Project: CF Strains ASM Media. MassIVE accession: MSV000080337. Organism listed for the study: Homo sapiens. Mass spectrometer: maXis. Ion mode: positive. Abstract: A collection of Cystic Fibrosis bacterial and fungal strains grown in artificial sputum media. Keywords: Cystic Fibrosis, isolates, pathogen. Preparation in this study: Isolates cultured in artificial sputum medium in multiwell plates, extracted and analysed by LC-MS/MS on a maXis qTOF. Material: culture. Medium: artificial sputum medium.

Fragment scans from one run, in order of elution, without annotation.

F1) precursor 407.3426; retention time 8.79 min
124.999 24
138.939 10
140.992 9
166.087 9
182.084 13
184.074 13
185.074 13
193.028 9
196.774 8
199.907 9
217.056 9
264.269 23
359.438 9
407.343 100

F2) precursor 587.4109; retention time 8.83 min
188.142 24
189.128 22
216.138 53
234.148 52
244.132 35
260.124 21
262.144 55
280.153 47
281.138 29
298.162 28
421.255 76
530.345 91
585.391 47
587.414 100

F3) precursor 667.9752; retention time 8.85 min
117.091 30
175.132 30
215.147 24
233.181 20
292.227 22
305.150 18
306.169 21
361.211 100
366.185 29
446.282 18
505.329 32
607.430 25
608.439 44
632.622 18

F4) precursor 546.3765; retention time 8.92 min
162.061 5
179.074 7
207.065 4
225.074 15
276.158 5
322.127 12
378.225 6
432.232 4
434.252 33
435.254 11
437.213 9
489.316 6
544.378 6
546.376 100

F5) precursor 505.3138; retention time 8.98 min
149.096 15
189.109 11
204.172 16
209.116 16
237.111 56
238.125 10
239.123 14
317.191 16
333.162 10
393.184 28
489.308 11
502.316 18
503.410 12
505.311 100

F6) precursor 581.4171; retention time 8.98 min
223.145 86
251.138 72
269.147 69
289.190 44
311.159 51
317.188 88
325.211 65
335.196 65
367.226 55
381.274 75
409.269 45
421.253 100
497.359 51
521.395 46

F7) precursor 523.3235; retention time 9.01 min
93.072 12
121.099 11
131.036 12
192.136 22
222.116 11
241.219 11
264.123 19
391.259 21
411.197 11
483.298 12
520.307 20
521.310 24
521.354 14
523.323 100

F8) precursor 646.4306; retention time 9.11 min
110.066 8
239.128 12
260.159 10
264.269 8
281.164 10
405.172 11
405.241 9
474.364 9
533.327 9
534.302 14
536.286 10
589.361 11
644.426 15
646.427 100

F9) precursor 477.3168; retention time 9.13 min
95.085 19
159.079 31
195.097 21
285.165 22
291.075 88
292.078 31
347.140 81
348.143 17
362.186 18
363.186 22
365.199 17
403.204 100
404.206 76
477.321 79

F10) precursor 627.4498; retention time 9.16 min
153.050 29
195.107 30
246.115 26
262.144 27
280.152 27
306.127 28
308.148 100
419.306 30
421.254 99
460.261 28
463.303 35
477.307 25
570.380 25
625.378 32

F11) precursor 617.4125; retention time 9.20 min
136.069 21
193.088 18
223.142 25
239.091 18
311.160 22
370.229 21
401.271 23
417.282 19
423.279 21
445.265 36
477.986 18
557.392 100
558.396 28
617.414 77

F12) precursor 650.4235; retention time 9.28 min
264.265 34
326.163 20
334.161 23
344.170 20
396.272 17
438.284 28
456.294 41
478.279 36
568.416 100
569.426 19
590.403 57
591.405 30
592.417 16
650.422 97

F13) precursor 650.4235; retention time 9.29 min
264.267 27
304.151 22
344.169 29
396.273 22
456.292 43
457.305 18
478.277 25
568.420 70
569.428 20
590.402 64
591.404 48
647.430 19
648.416 20
650.422 100

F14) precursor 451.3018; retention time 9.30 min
105.073 15
109.130 17
119.082 17
143.091 17
147.116 14
151.045 15
155.093 18
179.144 15
211.076 15
338.219 14
405.324 60
433.312 31
449.284 39
451.306 100

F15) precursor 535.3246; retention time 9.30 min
123.041 24
193.050 21
211.059 32
212.059 20
213.078 64
220.138 19
250.145 26
282.279 27
363.175 36
423.202 29
475.309 24
476.304 21
477.314 42
535.324 100

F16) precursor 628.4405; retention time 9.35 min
209.082 31
211.098 41
234.148 30
251.089 22
269.107 22
284.148 97
308.149 48
309.152 33
325.165 26
344.171 29
364.209 31
396.272 100
397.275 49
568.420 34

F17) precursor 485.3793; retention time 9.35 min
81.073 7
102.065 7
109.109 6
116.062 6
151.113 6
212.033 6
225.073 8
283.262 7
367.746 6
373.190 6
377.182 8
442.389 7
460.387 8
485.379 100

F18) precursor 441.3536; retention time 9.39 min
95.088 6
96.977 6
121.101 6
137.066 7
141.093 6
147.116 7
162.939 7
184.882 6
259.269 6
281.301 6
311.272 6
328.193 9
341.223 7
441.354 100

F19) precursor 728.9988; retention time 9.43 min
117.093 15
175.133 13
184.073 100
185.077 10
215.145 14
233.178 8
331.728 13
341.156 7
447.296 7
561.354 7
591.531 74
592.534 12
726.508 7
728.996 16

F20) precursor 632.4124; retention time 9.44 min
244.133 8
251.090 8
262.145 7
266.138 14
290.134 9
293.171 22
308.147 18
309.155 6
460.267 13
520.290 10
572.391 38
573.396 8
630.393 24
632.410 100

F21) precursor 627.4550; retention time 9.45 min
87.046 16
244.132 17
262.143 26
266.139 100
267.144 20
280.152 18
288.124 22
290.137 29
308.149 82
309.153 22
346.198 22
364.206 30
456.301 18
457.296 18

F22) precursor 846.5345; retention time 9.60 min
184.071 48
185.078 13
406.185 11
407.185 10
589.470 9
661.615 8
672.376 8
768.528 13
784.497 15
786.520 10
787.518 8
843.537 14
844.530 18
846.533 100

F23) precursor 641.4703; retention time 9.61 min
207.137 17
234.148 54
235.151 15
261.125 6
262.143 36
263.147 7
278.137 16
280.154 100
281.159 23
477.318 33
478.324 12
584.393 7
586.409 7
639.432 7

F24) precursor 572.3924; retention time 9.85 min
193.123 13
202.122 20
239.055 12
248.127 43
249.131 17
253.105 12
266.136 25
267.138 11
400.245 17
460.265 35
461.274 11
512.373 19
513.367 11
572.391 100

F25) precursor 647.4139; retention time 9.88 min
117.091 19
235.132 24
260.164 32
264.269 39
281.136 37
312.323 18
343.202 22
475.270 20
538.339 28
539.336 21
587.388 21
644.412 19
645.437 18
647.414 100

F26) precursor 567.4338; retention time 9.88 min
202.121 51
216.062 19
235.131 19
248.128 88
249.131 23
264.131 21
266.138 62
267.141 21
282.279 21
286.174 35
299.306 20
425.399 100
426.404 28
457.305 31

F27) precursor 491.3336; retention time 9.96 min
129.039 13
155.014 14
163.144 14
200.067 11
212.094 12
260.175 17
288.187 11
312.799 11
318.251 12
321.276 12
379.209 31
379.242 14
382.242 12
491.335 100

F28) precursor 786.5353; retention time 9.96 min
157.108 8
184.073 100
186.126 7
215.143 15
233.174 8
244.169 12
291.213 7
389.266 7
605.541 8
782.567 10
783.569 10
784.513 8
784.566 10
786.533 19

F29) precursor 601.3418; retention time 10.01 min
146.026 7
173.100 9
204.025 8
230.815 7
391.289 8
411.281 8
421.253 9
422.257 8
574.458 13
577.806 8
586.805 7
597.893 8
599.330 20
601.339 100

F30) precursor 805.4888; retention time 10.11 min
184.073 22
415.175 100
416.180 23
471.239 67
472.243 18
527.298 78
528.304 37
563.225 31
564.231 17
581.239 12
582.242 14
619.288 24
675.349 14
676.354 13

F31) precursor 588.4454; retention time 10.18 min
137.061 17
177.089 100
193.050 41
193.120 35
195.065 25
211.060 82
213.076 60
267.123 24
279.157 17
309.202 20
337.234 18
419.236 21
479.260 59
531.365 26

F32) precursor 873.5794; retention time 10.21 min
157.126 11
213.079 11
263.996 11
273.186 12
337.119 10
371.243 11
427.167 10
483.233 11
507.301 11
593.235 13
792.588 12
813.563 23
814.553 13
873.571 100

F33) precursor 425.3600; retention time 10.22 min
138.087 2
167.111 2
203.178 2
213.062 2
294.703 2
297.100 3
310.249 2
314.070 2
326.967 2
365.246 3
407.291 6
408.303 5
423.325 100
425.358 44

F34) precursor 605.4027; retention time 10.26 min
207.070 10
225.074 25
227.091 10
306.135 18
308.146 18
490.309 14
493.278 16
495.266 33
545.378 24
547.396 11
551.328 13
602.436 54
603.444 29
605.402 100

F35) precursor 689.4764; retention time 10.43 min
87.044 54
222.145 50
260.158 60
264.159 96
306.134 99
487.303 61
514.337 46
626.443 68
632.456 58
645.366 56
686.457 100
686.558 46
687.469 91
689.471 84

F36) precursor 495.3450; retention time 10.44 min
109.069 28
157.088 14
181.050 31
199.017 15
209.125 18
215.133 14
231.174 15
255.122 14
258.149 20
383.218 37
394.374 14
454.379 16
493.228 14
495.344 100

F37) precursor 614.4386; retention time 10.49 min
66.894 12
111.915 12
142.084 17
211.058 13
221.044 14
221.081 14
222.154 12
235.092 17
241.075 13
435.279 13
502.314 52
503.321 21
573.303 15
614.437 100

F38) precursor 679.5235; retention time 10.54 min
233.130 19
251.138 13
279.132 39
353.207 21
363.263 14
391.258 100
392.261 23
409.271 24
437.335 27
465.333 37
519.373 21
521.393 25
595.462 16
677.408 23

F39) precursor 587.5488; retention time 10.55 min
153.087 11
162.128 11
177.135 11
207.101 11
293.186 11
328.215 13
363.176 14
474.282 11
478.294 12
557.362 12
584.392 11
585.340 12
585.468 25
587.547 100

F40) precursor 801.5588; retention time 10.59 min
184.072 32
197.075 18
309.099 21
311.113 49
312.120 24
367.177 25
368.184 18
423.198 31
661.616 23
687.617 21
741.518 28
742.585 18
799.529 31
801.558 100

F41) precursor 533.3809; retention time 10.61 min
220.169 10
233.122 7
266.173 10
266.178 10
281.291 17
282.279 100
299.306 8
307.109 10
378.301 14
410.725 6
473.269 6
531.390 12
531.479 17
533.382 32

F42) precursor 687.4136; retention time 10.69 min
182.079 8
205.111 8
219.178 9
253.093 10
262.145 9
312.214 9
400.242 12
403.282 9
429.062 9
482.224 9
512.356 14
667.437 9
685.426 12
687.413 100

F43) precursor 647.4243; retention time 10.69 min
79.058 15
167.152 17
211.093 15
264.267 81
283.288 30
318.233 16
479.241 16
535.290 28
591.355 25
592.352 16
593.367 21
632.637 18
645.488 23
647.429 100

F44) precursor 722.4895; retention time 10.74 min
184.073 45
221.081 43
240.096 37
249.076 37
261.170 33
267.088 73
341.165 32
578.521 46
605.552 39
607.342 35
661.460 44
719.470 100
720.477 73
722.484 96

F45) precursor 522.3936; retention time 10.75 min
72.051 6
86.099 6
93.069 6
98.982 6
122.072 7
162.054 6
193.116 6
260.164 100
261.168 16
262.172 12
270.184 9
294.273 6
488.346 8
520.426 7

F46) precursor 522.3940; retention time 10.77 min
147.842 5
222.036 5
223.038 6
243.900 6
260.165 100
261.168 18
262.171 5
268.159 5
278.100 5
295.328 6
311.290 5
412.334 6
433.318 5
519.397 5

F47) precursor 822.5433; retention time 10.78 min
219.173 21
261.164 18
283.116 27
371.258 19
383.259 22
406.194 24
436.290 22
545.359 27
759.492 19
761.517 36
818.568 26
819.523 74
820.536 100
822.546 94

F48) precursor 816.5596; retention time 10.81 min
184.072 6
265.102 6
281.102 6
283.116 7
293.172 9
321.152 6
323.109 4
362.162 5
705.448 4
756.537 8
759.498 4
813.568 3
814.540 16
816.560 100

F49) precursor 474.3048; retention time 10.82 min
73.006 6
91.024 5
95.084 8
96.096 6
120.045 13
176.070 6
190.031 6
190.054 5
210.059 100
211.062 16
212.053 10
471.381 7
472.331 6
474.305 30

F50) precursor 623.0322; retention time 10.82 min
252.271 23
316.944 22
415.970 22
455.984 29
477.987 39
540.002 100
558.016 33
619.363 26
619.450 29
620.375 32
620.454 26
620.568 22
621.473 35
623.034 70

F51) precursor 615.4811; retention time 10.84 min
141.053 21
177.088 100
179.070 16
193.121 35
195.069 20
197.082 21
209.151 17
222.044 12
223.058 17
241.070 28
309.206 25
337.235 23
469.345 15
497.387 14

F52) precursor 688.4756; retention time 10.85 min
52.906 16
101.041 17
153.055 15
182.093 17
233.155 18
403.230 21
432.462 16
455.336 16
464.233 18
576.348 49
577.346 16
685.438 27
686.468 21
688.474 100

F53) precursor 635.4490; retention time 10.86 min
252.262 2
264.266 10
282.276 3
391.165 2
409.178 4
411.195 2
465.241 2
521.307 10
522.305 6
523.324 15
524.327 5
633.433 36
633.510 3
635.447 100

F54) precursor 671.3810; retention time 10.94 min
115.075 8
187.146 7
201.122 9
220.097 8
261.186 7
282.178 7
297.281 6
313.192 9
387.237 7
448.249 7
553.396 7
554.410 8
669.587 7
671.380 100

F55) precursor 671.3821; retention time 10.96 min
115.037 9
139.074 8
151.140 9
193.058 10
254.943 8
279.085 9
285.020 9
304.169 9
553.394 13
643.513 10
644.518 11
660.082 9
669.575 9
671.382 100

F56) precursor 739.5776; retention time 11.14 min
251.092 25
262.146 15
280.161 15
290.141 23
306.132 28
308.148 100
309.148 23
324.142 14
419.256 14
630.401 16
699.417 24
701.430 14
736.503 20
737.536 18

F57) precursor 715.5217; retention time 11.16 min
239.091 18
455.196 20
496.214 16
497.278 28
498.281 16
605.310 30
607.301 16
639.372 18
649.467 17
660.364 28
661.355 25
670.400 18
712.608 16
715.522 100

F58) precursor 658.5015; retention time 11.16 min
197.082 66
225.077 100
226.079 48
237.130 40
262.186 38
286.219 48
295.189 55
297.213 66
309.204 38
477.315 80
478.331 52
489.323 44
549.344 91
658.505 77

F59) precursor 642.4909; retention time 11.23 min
84.899 10
121.065 12
193.051 16
195.064 21
211.060 100
212.058 25
212.082 10
213.075 53
214.076 10
229.072 13
474.299 10
475.295 9
587.435 9
640.398 10

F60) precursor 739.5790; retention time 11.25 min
198.126 8
216.140 7
244.133 14
262.142 15
269.100 16
278.135 8
280.155 7
290.139 20
306.134 9
308.149 100
309.152 33
326.160 8
630.404 8
684.511 8

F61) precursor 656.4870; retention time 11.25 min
90.979 16
133.087 17
208.138 17
279.206 16
288.238 16
295.188 21
297.208 19
354.331 24
380.317 18
433.241 30
477.314 38
544.357 36
546.368 18
656.484 100

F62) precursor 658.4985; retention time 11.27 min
214.084 21
225.073 31
284.275 21
297.195 27
432.240 26
434.253 23
477.319 47
544.357 64
546.370 37
547.378 34
549.334 30
619.352 22
656.481 100
658.501 80

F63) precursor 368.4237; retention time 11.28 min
96.920 8
109.103 11
117.062 11
130.064 10
154.045 12
175.059 24
184.890 14
186.122 11
202.088 13
237.038 13
324.361 11
325.327 14
341.153 10
368.422 100

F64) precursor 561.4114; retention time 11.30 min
188.034 20
282.280 31
309.266 21
310.317 33
353.366 22
449.290 47
450.301 23
452.299 21
502.486 27
515.314 42
545.468 23
559.375 24
559.517 44
561.411 100

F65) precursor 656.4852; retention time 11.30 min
160.034 13
208.135 14
218.187 18
225.073 29
380.308 17
433.238 13
477.316 50
510.359 13
544.362 45
544.461 18
545.367 14
546.374 21
654.578 13
656.485 100

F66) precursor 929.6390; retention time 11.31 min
117.103 14
199.834 13
203.155 12
229.139 13
258.147 11
304.280 14
736.517 13
744.533 10
803.481 11
849.638 14
864.623 12
869.645 15
870.617 11
929.643 100

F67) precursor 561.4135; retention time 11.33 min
95.087 23
282.279 26
310.310 20
310.336 19
357.098 22
418.834 19
449.289 26
457.273 19
458.744 19
516.312 19
559.387 100
559.442 28
559.514 54
561.409 41

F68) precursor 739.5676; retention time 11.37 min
251.094 10
262.144 19
288.127 11
290.138 10
306.132 10
308.150 100
309.150 24
326.159 19
391.283 36
575.428 73
576.429 14
682.491 13
736.457 12
739.563 77

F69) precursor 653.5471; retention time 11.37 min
179.071 15
190.119 15
192.139 19
216.101 14
220.096 15
225.076 41
236.129 14
262.106 37
264.124 100
280.118 23
432.233 16
544.360 65
545.368 14
546.370 20

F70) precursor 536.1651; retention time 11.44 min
147.063 29
149.047 56
225.043 28
252.267 30
262.255 100
264.270 41
281.051 45
282.278 51
299.061 81
299.299 27
300.058 29
301.058 45
359.024 31
534.480 27

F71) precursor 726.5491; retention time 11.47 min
148.966 22
182.081 28
195.152 20
210.092 20
228.087 26
260.166 22
268.286 20
382.223 25
512.350 29
628.544 22
658.499 24
666.529 100
667.526 40
667.613 22

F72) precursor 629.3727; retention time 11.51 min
161.132 3
165.095 3
175.035 3
200.064 3
322.710 3
329.206 3
350.208 4
458.191 3
552.331 5
562.131 3
585.394 3
625.298 3
627.526 5
629.372 100

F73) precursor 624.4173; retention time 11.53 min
151.111 11
214.253 9
264.268 10
288.126 10
371.963 14
439.205 10
495.266 35
540.007 30
551.331 34
552.331 10
558.018 11
621.359 15
622.031 100
622.421 15

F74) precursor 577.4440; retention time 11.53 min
127.079 29
165.167 18
207.176 28
253.181 29
269.176 23
418.338 22
465.317 18
479.927 18
517.421 19
518.420 33
574.484 17
575.367 30
575.430 27
577.438 100

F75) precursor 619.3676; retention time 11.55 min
82.987 14
184.167 14
259.084 16
264.269 18
352.956 17
370.960 16
393.974 15
415.972 14
495.263 28
539.524 20
540.011 35
558.019 26
573.369 32
619.364 100

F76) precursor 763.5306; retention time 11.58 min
99.087 8
184.074 100
187.078 8
189.110 8
229.142 8
346.191 9
382.150 8
396.287 7
504.338 11
649.395 8
723.482 8
761.517 39
761.592 17
763.532 64

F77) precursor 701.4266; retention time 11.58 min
95.087 10
115.079 10
123.113 9
193.117 9
260.162 10
269.126 11
337.242 11
391.278 10
421.273 9
425.330 10
477.316 11
689.946 10
699.417 11
701.430 100

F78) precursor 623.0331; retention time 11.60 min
117.090 34
171.110 34
244.228 31
256.297 31
264.266 87
439.242 31
455.994 67
477.989 55
540.001 48
558.019 65
619.366 46
620.367 100
620.806 38
623.029 76

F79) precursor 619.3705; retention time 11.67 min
115.077 28
188.978 17
268.928 17
331.005 17
411.977 16
413.979 26
415.976 22
447.287 16
455.986 16
476.984 30
477.990 24
540.009 100
558.032 26
619.366 67

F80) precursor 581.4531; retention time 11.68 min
137.138 15
147.116 9
171.139 11
173.016 11
252.269 8
282.274 9
301.212 100
302.217 33
311.998 10
406.306 9
417.257 10
566.551 8
577.462 10
581.452 9

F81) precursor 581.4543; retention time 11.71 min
121.060 5
123.120 10
135.842 5
163.078 6
195.138 5
201.174 6
205.146 6
210.107 5
271.156 5
301.213 100
302.214 28
474.317 15
578.428 5
581.460 8

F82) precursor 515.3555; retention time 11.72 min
88.077 13
163.150 14
175.151 13
243.060 13
256.295 12
283.266 11
320.209 14
320.803 12
453.794 14
469.316 13
472.436 13
475.443 12
513.509 11
515.353 100

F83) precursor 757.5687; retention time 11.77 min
85.110 18
121.104 17
146.983 21
164.095 20
175.193 18
184.074 82
185.079 19
355.070 22
369.300 21
371.098 29
392.289 18
565.531 17
697.475 21
757.569 100

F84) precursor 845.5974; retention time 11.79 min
59.015 8
87.041 10
169.955 7
184.070 7
258.149 15
260.166 100
261.167 34
346.166 6
407.196 6
777.739 7
783.594 12
842.571 7
842.639 8
843.609 43

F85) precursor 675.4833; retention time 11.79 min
145.093 14
203.118 15
214.131 15
221.131 16
241.108 16
324.141 14
451.225 21
531.465 15
586.433 28
589.467 14
672.001 15
673.414 18
673.517 18
675.482 100

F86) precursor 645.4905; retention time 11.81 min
177.086 8
252.202 6
264.267 11
337.243 6
424.262 6
469.329 6
535.341 9
576.496 48
577.493 25
578.508 6
599.483 6
608.421 100
609.421 6
643.386 6

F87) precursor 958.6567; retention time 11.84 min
175.138 13
229.135 16
261.170 13
309.147 17
330.199 12
367.194 12
391.281 13
418.281 11
460.248 12
465.354 15
467.238 13
481.251 12
956.616 18
958.660 100

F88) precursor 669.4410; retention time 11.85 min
117.093 10
169.047 13
175.072 17
214.149 12
233.903 8
241.074 9
264.268 13
281.095 14
283.268 8
352.269 9
474.310 14
495.290 9
588.569 9
669.444 100

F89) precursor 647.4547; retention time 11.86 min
141.112 14
264.273 15
535.335 45
536.344 16
576.497 53
577.499 21
591.393 38
592.399 34
608.423 100
608.548 22
609.423 29
644.601 16
645.497 16
647.448 53

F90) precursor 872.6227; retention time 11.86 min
201.120 13
255.163 12
281.058 14
286.183 36
288.200 12
323.121 22
393.226 12
593.276 12
604.460 13
651.420 12
685.409 14
869.758 18
870.612 20
872.628 100

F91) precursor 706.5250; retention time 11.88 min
124.084 22
131.080 14
260.163 50
261.167 23
262.171 13
280.149 14
307.263 13
362.197 14
594.395 29
595.405 19
669.446 18
703.507 13
704.534 14
706.526 100
